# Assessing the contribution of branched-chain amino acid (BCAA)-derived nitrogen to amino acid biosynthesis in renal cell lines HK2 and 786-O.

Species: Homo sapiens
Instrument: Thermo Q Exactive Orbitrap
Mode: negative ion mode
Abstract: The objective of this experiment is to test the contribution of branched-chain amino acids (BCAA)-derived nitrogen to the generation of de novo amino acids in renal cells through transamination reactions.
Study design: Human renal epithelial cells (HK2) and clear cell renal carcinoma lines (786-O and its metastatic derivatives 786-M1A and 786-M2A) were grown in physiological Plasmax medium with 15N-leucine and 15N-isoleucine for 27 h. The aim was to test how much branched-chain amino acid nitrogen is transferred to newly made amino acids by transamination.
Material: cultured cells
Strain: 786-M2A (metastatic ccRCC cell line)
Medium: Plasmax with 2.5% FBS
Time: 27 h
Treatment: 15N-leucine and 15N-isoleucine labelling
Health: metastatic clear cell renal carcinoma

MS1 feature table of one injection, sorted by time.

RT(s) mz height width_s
151 298.913 5.2e4 10
151 339.903 5.2e4 6
153 122.967 1.5e5 56
153 203.868 1.4e5 9
153 75.015 1.1e5 5
153 127.076 1.1e5 9
153 219.185 1.0e5 8
153 524.277 1.0e5 8
153 206.949 1.0e5 30
153 311.168 8.6e4 19
153 219.208 7.6e4 14
153 241.216 6.9e4 23
153 283.800 5.1e4 8
154 116.928 6.5e5 8
154 196.866 3.5e5 203
154 214.832 3.2e5 197
154 260.128 1.8e5 9
154 174.059 1.3e5 13
154 256.235 1.3e5 19
154 129.019 1.1e5 25
154 285.799 6.2e4 5
154 235.121 6.1e4 15
155 154.087 6.5e5 11
155 116.934 4.5e5 6
155 281.248 4.0e5 25
155 283.263 3.8e5 36
155 231.080 2.7e5 5
155 500.277 2.2e5 9
155 478.292 2.1e5 6
155 130.931 1.6e5 11
155 436.282 1.2e5 5
155 582.340 1.1e5 5
155 480.308 8.4e4 5
155 135.945 5.4e4 13
156 125.900 3.9e5 5
156 212.834 3.1e5 64
156 171.065 2.7e5 8
156 169.065 1.5e5 23
156 375.029 1.5e5 6
156 599.318 1.0e5 9
156 152.071 8.9e4 13
158 153.071 7.4e5 5
158 267.064 6.4e5 5
158 138.086 5.9e5 8
158 448.363 5.8e5 6
158 240.103 4.5e5 4
158 146.028 3.7e5 5
158 117.055 3.6e5 5
158 245.056 3.5e5 9
158 84.009 3.4e5 31
158 273.083 3.2e5 5
158 223.074 2.9e5 6
158 136.070 2.8e5 4
158 181.070 2.8e5 4
158 134.047 2.7e5 6
158 388.146 2.4e5 4
158 460.327 2.1e5 5
158 524.297 1.1e5 5
158 189.076 1.1e5 6
158 82.070 1.0e5 4
158 145.050 9.9e4 11
158 227.128 8.2e4 11
158 169.061 7.6e4 5
158 114.056 7.2e4 11
158 158.082 6.9e4 9
159 85.029 3.9e5 17
159 194.048 3.9e5 5
159 411.135 3.1e5 5
159 378.241 3.0e5 5
159 137.035 2.1e5 8
159 280.980 1.5e5 5
159 132.867 1.3e5 6
159 226.108 6.5e4 9
159 133.087 5.8e4 28
160 87.008 6.8e5 6
160 125.900 2.4e5 13
160 435.024 2.3e5 9
160 454.316 1.6e5 12
160 162.022 1.1e5 4
161 268.059 8.6e5 10
161 311.028 2.0e5 8
161 456.984 8.3e4 6
161 143.915 6.9e4 14
163 213.011 8.8e4 6
163 416.992 8.3e4 6
164 89.024 4.0e5 8
164 94.993 6.7e4 5
165 138.019 6.3e5 12
167 88.040 1.4e5 6
169 125.900 2.4e5 27
169 121.065 5.5e4 193
171 141.923 1.3e5 27
171 155.046 6.9e4 17
172 392.068 4.7e5 14
172 426.285 3.1e5 22
172 346.049 1.1e5 17
172 219.100 9.4e4 17
172 321.080 6.9e4 13
172 470.044 6.8e4 13
172 244.099 5.8e4 14
173 437.213 8.5e5 9
173 240.085 4.5e5 16
173 189.033 2.6e5 17
173 300.026 2.1e5 14
173 146.082 2.0e5 17
173 298.029 1.9e5 16
173 88.040 1.8e5 14
173 262.066 1.4e5 18
173 132.012 1.4e5 14
173 318.027 8.5e4 13
173 251.147 5.9e4 57
173 452.013 5.6e4 17
174 303.080 2.2e5 17
174 322.076 2.1e5 16
174 368.030 9.9e4 16
174 459.195 7.0e4 10
174 337.905 7.0e4 31
174 230.139 6.0e4 9
174 473.994 5.5e4 14
176 130.050 4.5e5 20
176 218.094 1.7e5 14
176 94.993 7.8e4 13
176 134.865 6.2e4 41
177 110.975 1.6e5 17
177 180.033 6.7e4 23
178 138.019 6.7e5 11
178 170.996 3.8e5 22
178 205.832 2.0e5 169
178 144.030 8.3e4 22
180 76.970 2.0e5 45
180 207.829 7.7e4 166
180 160.849 5.4e4 44
182 85.029 2.1e5 14
184 138.019 6.6e5 5
184 166.017 4.3e5 18
185 82.954 2.3e5 11
185 243.080 1.9e5 16
185 190.071 1.1e5 17
185 148.007 6.7e4 16
186 228.931 4.1e5 141
186 312.010 5.8e4 136
188 134.047 2.6e5 15
188 90.027 2.3e5 8
188 329.084 5.2e4 10
189 116.928 5.2e5 41
189 129.092 4.6e5 17
189 170.996 3.8e5 19
189 82.954 3.0e5 8
189 84.009 2.9e5 12
189 103.040 2.7e5 13
189 167.931 1.3e5 15
189 84.951 1.1e5 15
189 156.943 8.6e4 192
189 234.921 6.4e4 44
189 256.919 5.9e4 14
189 89.032 5.8e4 15
190 144.975 3.0e5 85
190 334.895 2.6e5 53
190 76.970 1.8e5 9
190 216.087 1.2e5 19
190 312.913 8.8e4 105
190 94.993 7.3e4 29
190 292.891 5.7e4 30
191 160.061 8.8e5 10
191 85.029 2.1e5 46
191 166.957 1.0e5 193
194 80.917 1.6e5 81
194 400.867 1.4e5 54
194 206.949 1.1e5 187
194 196.028 6.9e4 17
194 272.921 5.5e4 125
194 245.038 5.4e4 15
195 103.999 4.9e5 108
195 310.877 5.3e4 44
195 330.860 5.1e4 22
197 294.903 1.9e5 137
197 188.939 1.7e5 191
197 89.032 1.1e5 14
197 89.015 7.2e4 9
198 112.051 2.9e5 6
198 181.050 1.5e5 18
198 268.924 7.9e4 39
198 288.985 7.7e4 15
198 222.914 5.2e4 44
199 249.170 9.2e4 217
199 310.901 8.6e4 40
199 202.071 8.1e4 10
199 332.858 5.7e4 43
200 186.045 3.1e5 14
200 76.970 2.0e5 10
200 94.030 9.9e4 15
200 192.997 7.8e4 18
200 115.020 6.8e4 15
200 86.024 5.4e4 166
202 90.027 6.8e5 15
202 244.905 5.8e4 55
203 125.900 2.2e5 9
203 96.977 2.0e5 32
203 120.045 5.4e4 187
203 298.046 5.4e4 15
